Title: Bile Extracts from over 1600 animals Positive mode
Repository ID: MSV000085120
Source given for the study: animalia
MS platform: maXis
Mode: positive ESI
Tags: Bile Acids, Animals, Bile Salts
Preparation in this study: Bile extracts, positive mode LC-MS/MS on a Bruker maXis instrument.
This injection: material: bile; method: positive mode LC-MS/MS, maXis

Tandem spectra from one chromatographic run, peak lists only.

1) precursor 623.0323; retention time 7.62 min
623.033 / 1000,
540.006 / 811,
558.023 / 353,
477.987 / 348,
475.999 / 253,
393.970 / 252,
455.979 / 230,
413.974 / 193,
415.970 / 184,
541.006 / 128,
351.957 / 113,
331.947 / 112,
478.978 / 102,
373.967 / 96,
333.948 / 77,
184.070 / 71,
125.988 / 65,
557.953 / 63,
269.938 / 62,
457.984 / 59,
559.026 / 53,
289.943 / 53,
395.973 / 51,
311.954 / 51,
352.943 / 48,
248.980 / 48,
391.983 / 45,
539.892 / 42,
290.925 / 41,
353.957 / 40,
493.990 / 39,
292.918 / 38,
309.954 / 37,
274.932 / 36,
349.958 / 36,
288.996 / 35

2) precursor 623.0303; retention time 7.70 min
540.009 / 1000,
623.030 / 930,
477.992 / 397,
558.015 / 361,
393.970 / 313,
455.992 / 276,
475.992 / 221,
415.972 / 169,
351.963 / 167,
331.956 / 164,
541.003 / 159,
413.977 / 141,
289.944 / 129,
373.965 / 86,
353.954 / 86,
457.974 / 80,
621.441 / 73,
395.968 / 72,
478.994 / 71,
477.925 / 65,
333.950 / 65,
290.931 / 58,
391.979 / 58,
287.949 / 57,
352.942 / 56,
539.897 / 54,
269.928 / 52,
559.004 / 52,
291.937 / 49,
245.938 / 48,
332.930 / 46,
414.952 / 45,
125.991 / 45,
274.910 / 44,
308.938 / 42,
266.931 / 40

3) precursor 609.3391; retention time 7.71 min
609.347 / 1000,
283.255 / 215,
327.230 / 167,
184.071 / 129,
327.199 / 113,
185.082 / 103,
226.953 / 100,
328.225 / 99,
311.302 / 99,
104.092 / 66,
135.114 / 64,
418.999 / 60,
200.957 / 59,
250.166 / 58,
385.240 / 58,
156.951 / 54,
183.078 / 54

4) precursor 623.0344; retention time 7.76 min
540.005 / 1000,
623.033 / 986,
477.988 / 524,
558.017 / 408,
475.997 / 271,
393.969 / 255,
455.992 / 199,
413.975 / 173,
541.008 / 171,
415.974 / 169,
539.942 / 133,
351.954 / 112,
478.988 / 82,
331.950 / 82,
557.947 / 73,
289.940 / 71,
269.938 / 68,
395.960 / 65,
311.940 / 65,
559.025 / 64,
333.947 / 60,
267.941 / 59,
125.986 / 56,
477.919 / 56,
391.984 / 54,
457.968 / 53,
290.928 / 52,
352.950 / 51,
292.930 / 49,
291.937 / 48,
373.954 / 48,
621.443 / 45,
353.946 / 42,
287.952 / 42,
539.874 / 41,
245.928 / 41

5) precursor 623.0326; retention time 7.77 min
540.008 / 1000,
623.031 / 887,
477.989 / 374,
558.014 / 301,
475.990 / 291,
455.991 / 215,
393.970 / 198,
413.974 / 161,
415.972 / 141,
541.007 / 118,
331.947 / 114,
351.955 / 99,
289.938 / 83,
478.984 / 70,
353.957 / 66,
269.941 / 65,
329.963 / 60,
457.981 / 59,
291.927 / 57,
289.998 / 54,
290.924 / 53,
557.941 / 51,
416.961 / 46,
292.916 / 45,
245.932 / 43,
248.979 / 43,
352.921 / 42,
354.944 / 41

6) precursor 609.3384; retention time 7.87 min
609.342 / 1000,
283.253 / 211,
200.942 / 134,
607.358 / 64,
607.312 / 61,
284.266 / 52,
184.070 / 49,
284.232 / 48,
606.393 / 46,
242.943 / 45,
175.030 / 42,
231.080 / 42,
226.953 / 40,
311.265 / 40,
127.151 / 39

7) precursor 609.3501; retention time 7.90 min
283.261 / 1000,
200.943 / 789,
184.069 / 335,
287.203 / 224,
577.355 / 195,
310.256 / 192

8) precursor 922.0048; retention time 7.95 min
922.014 / 1000,
184.073 / 494,
301.135 / 116,
789.996 / 115,
226.944 / 88,
158.968 / 85,
302.143 / 81,
352.899 / 70,
514.882 / 68,
613.046 / 64,
678.356 / 64,
808.607 / 64,
261.227 / 60,
390.822 / 58,
535.845 / 56,
605.535 / 55

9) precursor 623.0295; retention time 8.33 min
540.009 / 1000,
623.034 / 888,
477.990 / 487,
558.013 / 304,
541.011 / 245,
393.974 / 232,
455.986 / 227,
475.991 / 197,
331.952 / 180,
413.978 / 177,
415.973 / 149,
289.941 / 128,
373.970 / 105,
351.948 / 104,
287.950 / 79,
478.977 / 79,
291.937 / 71,
353.953 / 71,
619.451 / 71,
352.937 / 70,
457.982 / 69,
216.921 / 68,
125.989 / 67,
226.948 / 67,
621.435 / 66,
602.036 / 61,
311.952 / 60,
620.471 / 59,
204.976 / 59,
309.948 / 58,
415.918 / 58,
267.936 / 57,
250.913 / 54,
332.948 / 54,
274.929 / 52,
620.435 / 52

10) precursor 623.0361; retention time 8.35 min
540.008 / 1000,
623.034 / 911,
477.990 / 467,
558.020 / 359,
393.972 / 351,
475.991 / 290,
413.978 / 183,
331.959 / 181,
455.980 / 166,
415.974 / 126,
541.011 / 126,
478.980 / 98,
351.962 / 91,
353.958 / 86,
311.949 / 77,
619.456 / 71,
539.876 / 71,
333.946 / 69,
269.932 / 69,
349.971 / 69,
559.001 / 68,
477.914 / 66,
287.951 / 63,
620.468 / 62,
352.945 / 61,
395.969 / 61,
496.004 / 61,
391.977 / 60,
226.951 / 58,
329.952 / 58,
204.970 / 55,
414.962 / 55,
457.978 / 52,
309.946 / 52,
411.983 / 51,
371.965 / 47

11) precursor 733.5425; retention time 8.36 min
184.072 / 1000,
733.545 / 421

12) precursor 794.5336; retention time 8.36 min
184.073 / 1000,
611.469 / 147,
613.474 / 101,
735.465 / 83,
612.470 / 81,
146.980 / 68,
737.476 / 57,
794.534 / 47,
185.075 / 46,
736.464 / 42

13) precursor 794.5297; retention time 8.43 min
184.072 / 1000,
611.465 / 149,
613.478 / 136,
735.456 / 95,
737.474 / 71,
612.446 / 65,
146.982 / 61,
736.455 / 51,
185.078 / 47,
794.523 / 43

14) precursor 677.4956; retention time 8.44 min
677.491 / 1000,
200.952 / 339,
184.073 / 199,
226.953 / 73,
158.960 / 64,
336.914 / 59,
216.914 / 43,
257.109 / 36,
243.212 / 35,
218.077 / 34,
218.923 / 33,
111.040 / 31

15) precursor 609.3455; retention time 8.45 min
609.338 / 1000,
200.953 / 559,
283.261 / 412,
184.076 / 111,
255.238 / 101,
256.218 / 62,
108.046 / 60,
133.067 / 57,
253.101 / 56,
255.211 / 56,
208.891 / 50,
107.085 / 49

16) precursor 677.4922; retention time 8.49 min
677.494 / 1000,
200.947 / 103,
184.069 / 75,
226.947 / 28,
184.043 / 20,
336.927 / 17,
171.064 / 17,
185.074 / 16,
327.225 / 16,
551.363 / 16,
155.078 / 15,
358.202 / 15,
217.084 / 14,
327.190 / 14,
552.352 / 14,
199.101 / 13,
287.152 / 12,
357.184 / 12,
375.366 / 11,
139.077 / 11,
169.083 / 10,
216.886 / 10,
338.934 / 10,
446.177 / 10,
216.905 / 10

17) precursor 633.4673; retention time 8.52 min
633.466 / 1000,
226.949 / 49,
184.072 / 29,
158.957 / 20,
507.318 / 18,
134.993 / 15,
631.453 / 15,
232.092 / 13,
264.272 / 11,
171.061 / 11,
561.374 / 10,
381.189 / 10,
166.913 / 10,
309.105 / 9,
373.208 / 9,
631.349 / 9,
241.054 / 9,
291.907 / 9,
616.474 / 9

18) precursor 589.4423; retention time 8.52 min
589.443 / 1000,
200.950 / 101,
335.217 / 56,
111.044 / 27,
188.051 / 26,
199.088 / 24,
463.299 / 24,
463.261 / 23,
336.221 / 17,
156.085 / 17,
134.999 / 16,
190.922 / 16,
243.126 / 15,
218.069 / 14,
216.925 / 13,
171.062 / 13,
260.912 / 13,
363.153 / 13,
164.917 / 13,
587.555 / 13

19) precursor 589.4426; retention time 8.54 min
589.445 / 1000,
335.214 / 39,
200.956 / 30,
463.305 / 30,
111.044 / 26,
199.091 / 20,
215.089 / 17,
188.065 / 13,
226.936 / 13,
162.051 / 11,
433.257 / 11,
171.054 / 11,
336.229 / 10,
377.182 / 10,
198.857 / 10,
156.071 / 10,
519.266 / 9,
127.036 / 9,
184.071 / 9,
200.091 / 9,
216.926 / 9,
243.088 / 9,
487.137 / 9,
158.967 / 9,
463.193 / 8,
524.462 / 8

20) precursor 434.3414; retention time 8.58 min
434.342 / 1000,
229.010 / 68,
247.008 / 66,
198.993 / 56,
143.059 / 55,
390.318 / 53,
418.302 / 53,
214.989 / 52,
176.119 / 50,
184.881 / 50,
138.911 / 46,
259.082 / 39

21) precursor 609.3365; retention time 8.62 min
609.344 / 1000,
200.952 / 519,
283.265 / 375,
218.908 / 97,
218.924 / 91,
607.341 / 88,
283.207 / 76,
283.229 / 74,
134.986 / 73,
184.067 / 66,
226.958 / 63,
606.428 / 59,
346.022 / 57,
189.023 / 55,
198.865 / 54,
519.548 / 54,
196.122 / 51

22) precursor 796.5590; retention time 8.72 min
184.073 / 1000,
613.482 / 127,
737.476 / 116,
146.979 / 85,
200.951 / 66,
611.468 / 63,
216.919 / 56,
613.431 / 53,
735.461 / 50,
615.482 / 44,
614.487 / 43

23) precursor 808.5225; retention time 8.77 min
184.072 / 1000,
526.254 / 440,
808.515 / 351,
146.982 / 276,
226.951 / 135,
216.921 / 129,
527.251 / 102,
185.083 / 100,
527.283 / 78,
627.525 / 78,
751.524 / 69,
218.917 / 64,
528.249 / 63,
158.963 / 58,
625.514 / 57,
147.999 / 53,
200.953 / 53,
628.536 / 52,
752.522 / 45,
749.458 / 42,
526.173 / 41

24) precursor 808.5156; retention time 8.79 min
184.072 / 1000,
526.262 / 747,
808.510 / 600,
146.981 / 419,
527.260 / 254,
216.924 / 117,
627.521 / 110,
200.955 / 86,
751.513 / 81,
226.950 / 79,
352.897 / 75,
184.016 / 75,
605.553 / 74,
627.475 / 70,
342.875 / 68,
806.512 / 62,
752.522 / 58,
749.404 / 57,
603.547 / 53,
200.926 / 50,
751.460 / 50,
605.432 / 49,
308.307 / 46,
752.571 / 44,
747.465 / 43,
625.505 / 42,
284.914 / 41,
628.542 / 41,
206.025 / 40

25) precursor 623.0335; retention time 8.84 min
540.008 / 1000,
623.030 / 810,
477.986 / 333,
558.016 / 290,
226.952 / 231,
393.969 / 230,
557.969 / 170,
415.966 / 169,
475.989 / 164,
413.983 / 142,
457.987 / 132,
455.989 / 131,
290.922 / 129,
216.922 / 102,
395.965 / 91,
351.964 / 89,
477.937 / 88,
478.991 / 88,
331.949 / 84,
541.006 / 83,
292.924 / 80,
621.454 / 77,
289.925 / 75,
414.953 / 64,
224.976 / 61,
269.938 / 60,
353.958 / 60,
198.864 / 59,
158.966 / 58,
329.960 / 56,
204.964 / 54,
248.976 / 54,
354.945 / 54,
373.964 / 54,
311.923 / 52,
391.967 / 51

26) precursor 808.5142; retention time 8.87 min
808.513 / 1000,
526.258 / 886,
184.074 / 763,
146.980 / 294,
216.923 / 287,
527.265 / 238,
226.945 / 174,
200.956 / 124,
528.257 / 110,
135.000 / 77,
352.901 / 64,
486.960 / 60,
750.514 / 58,
410.846 / 56,
336.935 / 55,
274.878 / 54,
270.970 / 54,
627.446 / 52,
528.171 / 51,
125.000 / 50,
605.542 / 50,
266.274 / 48,
627.533 / 48,
751.479 / 47,
627.616 / 46,
341.308 / 44,
526.080 / 43,
628.501 / 43,
751.555 / 42,
208.886 / 39,
218.911 / 39,
529.250 / 39,
805.544 / 38,
97.104 / 38,
749.468 / 38,
437.171 / 37

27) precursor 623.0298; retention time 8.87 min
540.008 / 1000,
623.026 / 792,
477.987 / 377,
393.962 / 274,
475.994 / 251,
226.950 / 226,
455.984 / 212,
558.014 / 204,
413.977 / 204,
158.967 / 179,
415.964 / 166,
216.922 / 165,
331.950 / 149,
540.999 / 136,
351.965 / 129,
395.972 / 101,
289.934 / 92,
373.958 / 86,
353.960 / 79,
542.013 / 79,
212.915 / 78,
494.000 / 76,
371.963 / 67,
349.953 / 63,
457.991 / 62,
246.918 / 58,
291.929 / 58,
207.978 / 57,
287.947 / 57,
294.951 / 56,
557.927 / 56,
227.942 / 55,
391.969 / 55,
559.017 / 51,
478.977 / 50,
267.946 / 49

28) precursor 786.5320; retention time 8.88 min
184.073 / 1000,
486.263 / 490,
148.003 / 391,
487.268 / 132,
527.263 / 84,
526.255 / 68,
504.280 / 67,
783.509 / 64,
488.271 / 60,
786.529 / 48,
216.923 / 40,
782.465 / 40

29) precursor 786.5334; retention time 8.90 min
184.072 / 1000,
486.265 / 535,
148.003 / 410,
487.272 / 115,
526.258 / 102,
783.504 / 77,
527.257 / 52,
146.978 / 49,
784.498 / 43,
504.258 / 42

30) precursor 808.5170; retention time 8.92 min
808.514 / 1000,
526.255 / 806,
184.075 / 558,
527.260 / 382,
216.921 / 216,
146.982 / 182,
226.952 / 180,
526.164 / 118,
185.077 / 112,
528.262 / 96,
342.871 / 70,
206.893 / 66,
628.531 / 64,
625.512 / 57,
146.000 / 52,
627.545 / 51,
360.841 / 46,
420.885 / 45,
266.852 / 44,
200.946 / 43,
526.091 / 43,
752.530 / 42,
412.852 / 40,
218.913 / 38,
336.943 / 38,
605.546 / 37,
749.499 / 36,
751.507 / 36,
135.002 / 35,
272.858 / 35,
529.249 / 35,
142.941 / 34,
284.907 / 34,
525.075 / 34,
154.059 / 33,
321.276 / 33
